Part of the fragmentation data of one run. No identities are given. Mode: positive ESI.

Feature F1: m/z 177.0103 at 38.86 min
100.960:8 107.088:10 111.047:14 113.072:7 115.078:24 116.072:8 117.073:15 121.031:8 121.103:30 123.082:4 127.052:8 127.076:5 129.057:28 131.003:8 131.088:16 135.118:5 141.093:12 143.073:17 144.067:14 144.950:6 145.038:7 145.073:7 148.947:6 149.025:100 150.029:5 158.157:6 158.966:12 159.082:27 160.085:5 161.086:16 162.107:5 162.961:18 163.048:93 164.049:10 166.957:7 167.026:43

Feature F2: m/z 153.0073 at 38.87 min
98.976:4 102.972:6 103.008:5 106.073:2 106.965:5 107.087:13 109.066:5 109.102:9 110.036:3 110.068:3 111.082:7 115.056:2 116.988:64 117.070:3 117.092:8 120.023:4 120.047:5 120.983:24 121.039:16 121.087:2 122.063:3 125.063:5 125.098:2 134.961:8 134.998:80 135.046:20 135.083:9 135.103:24 136.000:2 136.054:3 136.077:10 136.107:5 138.035:4 138.994:35 139.029:14 153.009:100

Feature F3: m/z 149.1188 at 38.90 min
98.980:4 103.056:29 105.035:46 105.072:18 107.074:19 113.061:11 114.059:6 114.094:13 115.042:18 115.078:11 116.074:40 116.987:11 117.063:12 119.086:5 121.030:10 121.067:14 121.104:21 122.064:5 122.099:6 123.081:6 130.051:6 130.071:5 130.089:7 130.127:5 131.020:4 131.051:100 131.089:16 132.067:15 132.080:15 132.103:74 133.031:9 133.064:11 133.087:9 134.999:18 135.957:8 138.990:7

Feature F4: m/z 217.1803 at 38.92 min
109.103:4 111.046:8 111.119:100 112.122:5 121.104:4 123.082:5 125.062:6 125.098:10 129.072:18 129.129:22 137.098:3 138.976:3 139.114:4 140.989:5 141.092:4 143.086:4 147.079:5 149.135:5 151.078:10 153.092:4 155.073:13 155.109:4 157.101:3 165.093:4 167.145:4 169.090:10 170.981:11 173.084:16 175.030:4 175.123:4 181.089:3 183.104:19 184.982:10 201.113:5 202.993:14 203.130:3

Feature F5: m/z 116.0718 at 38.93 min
99.044:1 100.078:1 100.997:1 116.073:100

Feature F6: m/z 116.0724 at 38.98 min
97.066:1 99.044:1 100.078:1 100.993:1 116.073:100

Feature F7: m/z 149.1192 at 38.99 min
98.979:8 103.056:24 105.035:39 105.072:17 106.067:7 106.084:5 107.077:13 113.037:5 113.062:6 114.057:4 114.093:16 115.041:26 115.079:10 116.073:26 116.987:14 117.058:10 117.072:7 117.948:4 119.087:8 121.030:9 121.067:12 121.103:25 122.103:7 123.082:7 129.072:4 130.055:4 130.088:13 131.019:5 131.052:100 131.087:21 132.053:9 132.104:71 133.066:11 134.999:15 135.958:5 138.995:7

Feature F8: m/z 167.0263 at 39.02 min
98.978:3 102.972:2 105.035:10 109.067:3 111.023:100 116.988:34 120.083:16 120.983:13 121.019:4 121.087:4 121.101:3 134.999:45 135.046:6 138.994:18 139.029:5 139.053:9 149.019:3 149.061:3 150.093:3 151.100:3 153.010:59 167.026:4

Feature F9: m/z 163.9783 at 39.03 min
99.937:8 101.010:42 105.035:32 105.074:8 107.076:8 111.045:17 111.118:10 115.054:19 115.077:24 117.071:22 117.947:11 118.086:8 119.020:73 119.087:10 120.103:22 121.066:19 122.099:53 123.083:7 129.057:33 129.129:8 130.067:11 132.082:13 133.033:22 135.959:16 136.956:13 137.033:100 145.067:22 146.072:8 147.047:28 147.078:20 149.032:30 150.032:18 150.971:19 151.047:24 153.969:16 154.966:8

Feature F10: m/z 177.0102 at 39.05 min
100.960:6 107.087:21 109.104:7 111.046:21 112.992:6 113.072:8 115.078:26 116.074:8 117.073:12 121.031:6 121.103:55 127.051:10 127.077:6 129.058:31 131.004:14 131.087:18 135.083:6 135.120:10 141.093:10 142.097:5 143.073:21 144.069:16 144.951:5 145.038:9 145.073:9 148.945:6 149.024:100 150.028:8 158.966:7 159.082:26 161.084:22 162.963:16 163.048:96 164.047:9 166.957:8 167.027:61

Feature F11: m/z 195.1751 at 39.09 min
98.978:3 105.936:21 107.087:8 113.098:3 117.939:3 119.953:4 121.103:23 123.947:22 131.003:10 131.954:4 135.119:6 135.956:5 136.955:9 137.135:9 149.015:30 149.967:18 153.967:5 154.966:4 161.099:8 162.963:5 163.004:4 163.042:11 163.078:11 166.989:8 167.026:57 167.073:4 167.975:100 177.011:10 177.167:70 178.170:7 179.109:6 180.976:4 181.012:12 181.990:23 185.037:6 195.177:3

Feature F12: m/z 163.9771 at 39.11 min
101.010:51 105.035:39 107.074:16 111.046:17 111.118:9 115.041:17 115.053:16 115.077:20 117.072:22 117.948:13 119.021:74 119.087:11 120.105:26 121.066:31 122.099:55 129.057:50 129.130:11 130.066:13 132.082:12 133.032:16 135.959:25 136.957:15 137.032:100 145.067:33 146.069:12 146.100:9 146.999:11 147.048:42 147.079:30 149.033:31 150.033:20 150.972:33 151.011:10 151.046:31 153.970:17 154.968:13

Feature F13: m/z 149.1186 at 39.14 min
98.979:8 103.056:24 104.058:4 105.035:37 105.072:16 106.040:6 107.075:10 113.064:11 114.057:6 114.094:11 115.041:22 115.077:13 116.073:30 116.988:12 117.060:9 117.074:7 117.091:7 117.947:5 121.032:8 121.068:8 121.102:24 122.097:6 123.085:8 130.052:10 130.087:10 131.024:5 131.051:100 131.086:17 132.063:8 132.083:14 132.104:73 133.034:7 133.067:15 133.105:4 134.998:10 135.078:5

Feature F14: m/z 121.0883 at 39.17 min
93.046:4 102.056:4 102.091:9 103.056:15 103.096:4 104.056:3 105.035:12 105.072:58 106.033:3 106.067:40 107.075:100 112.029:5 114.030:3 118.072:2 119.087:9

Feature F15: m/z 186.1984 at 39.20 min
105.072:25 107.087:93 108.090:8 109.067:16 109.103:65 111.082:17 114.094:10 115.125:8 123.005:9 123.081:12 123.119:61 127.049:7 127.078:6 129.140:6 133.103:100 134.106:9 134.998:7 137.098:8 140.952:8 141.016:92 141.141:23 151.114:51 153.010:8 154.966:12 155.031:7 155.109:9 155.157:9 158.963:22 159.027:12 169.091:7 169.126:16 170.983:6 171.984:7 172.979:58 173.120:9 186.195:16

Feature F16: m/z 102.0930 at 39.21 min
100.075:1 102.093:100

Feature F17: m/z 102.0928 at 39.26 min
101.080:12 102.058:1 102.093:100 102.129:45

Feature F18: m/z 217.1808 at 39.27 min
109.102:3 111.046:10 111.119:100 112.121:4 121.103:3 123.083:5 125.062:4 125.098:8 129.072:15 129.130:20 137.098:3 139.113:4 140.990:4 141.095:3 142.971:3 147.080:5 149.136:4 151.078:9 152.971:3 155.073:13 155.108:3 157.086:4 165.093:4 167.026:3 167.147:3 169.089:10 170.984:9 173.084:19 175.031:4 175.120:5 183.104:18 184.983:10 188.973:3 201.114:5 202.992:11 203.025:3

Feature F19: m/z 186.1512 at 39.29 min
105.072:25 107.087:87 108.091:8 109.066:19 109.103:65 111.082:19 113.022:7 114.093:10 115.125:8 116.988:10 121.105:8 123.083:12 123.119:64 125.100:8 133.103:97 134.107:7 134.999:15 140.952:10 141.016:100 141.141:20 151.080:8 151.114:48 153.009:21 154.969:14 155.033:10 155.110:7 155.155:7 158.963:24 159.027:8 167.109:8 169.088:11 169.126:17 170.984:12 171.985:7 172.979:49 173.120:8

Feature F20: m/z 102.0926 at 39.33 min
101.080:17 101.110:1 101.906:1 102.055:1 102.093:100 102.130:49

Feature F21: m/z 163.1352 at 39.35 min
99.938:10 103.054:7 105.035:86 105.071:9 107.077:9 111.046:12 115.041:20 115.053:23 115.076:13 116.075:14 117.072:66 117.948:10 120.104:20 121.067:81 122.099:38 127.077:23 127.113:8 129.056:29 130.065:25 131.020:20 132.082:22 133.031:8 134.069:11 135.047:8 135.080:11 135.960:14 144.068:15 145.068:100 145.124:10 146.071:13 147.047:27 147.079:18 149.032:97 149.976:8 150.033:15 153.971:17

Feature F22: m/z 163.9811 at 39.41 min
99.937:14 101.010:41 105.036:40 105.073:12 107.077:13 111.046:19 115.043:25 115.078:22 117.071:30 118.084:11 119.021:80 119.087:15 120.105:28 121.067:38 122.070:11 122.099:73 129.057:42 129.130:9 130.066:9 132.083:11 133.035:19 133.065:10 135.960:27 136.956:16 137.032:100 145.068:33 146.069:13 147.046:47 147.079:35 149.032:32 149.974:10 150.032:21 150.972:27 151.047:40 153.969:30 154.966:10

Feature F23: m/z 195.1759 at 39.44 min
105.937:21 107.087:7 109.103:3 117.939:4 119.953:4 121.067:4 121.103:19 123.948:21 125.098:3 131.004:8 131.955:4 135.119:5 135.954:4 136.956:9 137.134:7 149.015:25 149.966:18 153.967:4 154.967:4 161.099:9 162.963:5 163.002:3 163.042:11 163.078:12 166.989:6 167.026:50 167.071:4 167.975:100 177.011:9 177.167:53 178.170:5 179.109:6 180.977:4 181.012:10 181.990:23 185.037:5

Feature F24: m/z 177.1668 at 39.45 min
100.961:6 107.087:14 109.103:6 111.046:28 112.993:6 113.071:6 115.077:34 116.075:5 117.072:11 121.031:7 121.103:35 127.052:8 127.076:6 129.057:36 131.004:12 131.088:18 135.119:9 141.094:9 143.073:26 144.067:14 144.949:5 145.035:8 145.078:7 145.961:4 148.945:8 149.024:91 150.029:7 158.965:12 159.083:25 161.085:26 162.961:19 163.048:100 164.049:12 166.956:7 167.026:66 177.166:44

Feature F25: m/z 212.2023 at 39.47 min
105.035:14 107.088:30 109.103:21 113.099:9 116.987:10 121.103:93 133.088:74 134.999:16 135.119:27 137.135:21 139.113:11 149.015:22 149.062:34 150.066:13 151.100:16 152.974:15 153.009:29 163.042:11 165.003:18 166.988:37 167.025:49 170.981:14 171.020:9 177.010:23 177.125:20 177.167:100 178.169:12 179.026:32 180.030:16 181.006:21 183.021:23 184.999:21 195.020:60 195.126:100 197.036:11 198.997:16

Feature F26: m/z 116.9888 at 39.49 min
99.043:3 100.053:2 100.077:24 100.114:100 101.061:4 115.058:15

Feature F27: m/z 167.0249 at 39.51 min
98.977:2 105.035:8 111.022:100 116.988:20 120.083:10 120.982:7 121.086:3 121.102:2 134.999:28 135.046:4 138.994:11 139.029:3 139.054:8 149.023:2 149.063:3 151.099:3 153.010:36 167.026:3

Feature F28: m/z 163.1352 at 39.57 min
101.061:9 105.035:90 105.071:12 107.084:10 111.045:13 115.041:27 115.055:27 115.075:15 116.074:12 117.071:73 117.949:9 120.103:20 121.067:82 122.098:38 127.077:17 127.113:10 129.056:33 129.129:9 130.066:24 131.021:16 131.072:8 132.083:22 133.032:11 134.071:10 135.045:14 135.082:13 135.960:14 144.069:8 145.067:100 145.123:9 146.071:8 147.047:33 147.078:20 149.032:93 150.032:19 153.970:22

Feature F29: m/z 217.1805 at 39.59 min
109.104:4 111.046:10 111.118:100 112.122:5 123.082:6 125.061:5 125.098:10 129.071:19 129.129:22 138.976:3 139.076:3 139.115:5 140.989:4 141.094:4 147.067:6 147.080:5 149.135:4 151.078:10 155.072:12 155.107:4 157.088:4 165.093:5 167.150:4 169.089:10 170.984:7 173.084:18 175.032:4 175.121:5 183.105:17 184.982:10 188.974:3 199.172:3 201.116:4 202.992:11 203.023:3 203.130:3

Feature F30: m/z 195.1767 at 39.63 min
105.937:20 107.087:6 117.939:3 118.945:3 119.952:4 121.067:3 121.103:16 123.948:21 131.004:8 131.956:4 133.968:3 135.119:4 135.956:4 136.955:9 137.135:6 149.015:25 149.966:17 153.967:5 154.967:4 161.099:10 162.963:5 163.003:3 163.043:14 163.079:11 166.989:5 167.026:51 167.070:3 167.975:100 177.011:9 177.167:45 178.170:4 179.110:6 180.977:4 181.012:10 181.991:23 185.036:4

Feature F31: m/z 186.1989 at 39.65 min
105.072:24 107.087:79 108.090:8 109.066:17 109.103:59 111.083:17 113.021:9 114.092:6 115.126:7 121.103:7 123.082:9 123.119:49 125.099:7 126.966:6 133.103:93 134.105:8 134.999:7 137.098:7 140.951:8 141.016:100 141.141:21 151.077:7 151.114:38 152.953:6 153.009:8 154.968:15 155.032:6 155.109:7 155.155:6 158.963:23 159.026:10 169.088:9 169.125:19 171.985:6 172.980:52 173.121:9

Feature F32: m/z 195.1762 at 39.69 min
105.937:20 107.087:11 109.103:4 113.099:5 119.953:4 121.103:30 123.947:20 125.098:4 131.004:7 131.955:4 133.969:3 135.120:7 135.953:4 136.956:9 137.135:11 149.015:22 149.966:18 153.967:4 154.967:4 161.099:10 162.963:5 163.043:11 163.078:12 166.988:5 167.026:42 167.072:4 167.975:100 177.010:8 177.167:81 178.171:7 179.110:6 180.976:4 181.013:9 181.991:24 185.036:4 195.177:4

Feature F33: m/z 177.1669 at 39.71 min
100.960:6 101.062:6 105.072:6 107.088:33 109.104:14 111.046:18 112.994:7 115.077:23 116.073:5 117.073:10 121.103:85 122.106:7 127.051:6 129.057:60 131.003:10 131.089:16 135.120:18 141.092:6 143.072:18 144.068:8 144.949:5 145.038:7 145.073:5 148.946:5 149.024:72 149.135:5 150.028:5 158.966:9 159.083:18 161.084:22 162.962:15 163.048:67 164.048:11 166.956:5 167.026:39 177.167:100

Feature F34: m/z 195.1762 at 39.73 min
105.937:22 107.087:11 109.103:5 113.098:5 117.938:3 119.953:5 121.103:32 123.947:20 125.098:4 131.004:8 131.954:4 135.119:7 135.955:4 136.955:9 137.135:13 149.015:28 149.965:20 153.968:4 154.966:5 161.099:8 162.963:4 163.042:11 163.078:10 166.988:7 167.026:52 167.070:4 167.975:100 177.011:9 177.167:92 178.171:8 179.110:4 180.976:4 181.011:10 181.991:24 185.035:5 195.177:5

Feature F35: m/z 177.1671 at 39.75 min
100.959:7 101.061:7 107.087:25 109.103:7 111.046:26 112.993:6 113.073:5 115.077:35 116.073:7 117.074:13 121.032:5 121.103:62 127.051:9 127.076:5 129.057:53 131.004:16 131.088:16 135.118:12 141.094:7 143.073:27 144.067:10 144.952:6 145.037:11 145.080:7 148.946:9 149.024:91 150.026:6 158.967:7 159.082:24 161.085:27 162.961:20 163.048:100 164.048:15 166.957:8 167.027:74 177.167:72

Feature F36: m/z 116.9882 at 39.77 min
99.047:4 100.077:22 100.114:100 101.061:3 101.883:2 115.057:16

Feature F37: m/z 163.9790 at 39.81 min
101.010:40 101.061:23 105.036:71 107.075:19 111.046:41 111.117:20 115.042:26 115.055:33 115.077:40 117.071:39 118.075:17 119.021:82 119.087:23 120.103:35 121.067:41 122.070:14 122.099:100 123.083:14 129.058:98 129.094:14 129.131:16 130.068:14 132.081:19 133.033:37 135.958:35 136.954:20 137.031:100 145.067:48 146.072:27 147.047:73 147.070:62 149.032:39 150.033:32 150.972:30 151.047:31 153.968:26

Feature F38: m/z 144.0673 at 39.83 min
100.077:3 105.071:4 107.088:18 108.091:6 109.030:12 109.067:7 109.104:19 110.047:2 111.056:13 111.081:6 112.050:2 112.060:2 112.087:2 113.027:6 113.061:11 113.101:2 114.093:4 115.054:2 116.072:28 116.107:4 117.071:7 121.969:5 123.062:2 125.038:4 125.063:7 125.099:28 126.062:5 126.100:10 127.018:2 127.041:14 127.078:30 127.114:13 128.065:3 128.084:5 128.106:2 144.070:100

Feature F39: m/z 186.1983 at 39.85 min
105.072:25 107.087:79 108.090:8 109.066:19 109.103:61 111.083:18 113.021:6 114.093:8 119.088:7 123.006:9 123.083:10 123.119:49 125.099:6 127.049:6 127.078:6 133.104:94 134.108:6 134.999:6 137.098:6 140.951:8 141.016:100 141.141:15 151.078:6 151.115:42 152.954:7 153.010:7 154.967:19 155.032:8 155.110:11 158.963:20 159.027:12 169.091:7 169.124:17 170.983:7 172.979:55 173.121:7

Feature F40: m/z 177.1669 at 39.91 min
100.960:6 101.062:6 105.072:5 107.088:29 109.104:8 111.046:29 112.993:6 115.077:36 116.073:7 117.072:12 121.030:5 121.103:92 127.052:8 127.077:5 129.057:41 131.004:14 131.088:17 135.119:18 141.093:7 143.073:27 144.068:9 145.037:7 145.074:7 148.946:7 149.025:92 149.135:5 150.028:8 158.967:12 159.082:28 160.082:5 161.083:28 162.963:16 163.048:93 164.050:11 167.027:52 177.167:100

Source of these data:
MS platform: Bruker qTOF
Preparation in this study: 1 micromolar amino acid standard mix analysed on a Bruker HD qTOF.
Material: amino acid standard mix, 1 micromolar
Run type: standard
Study: amino acid standard
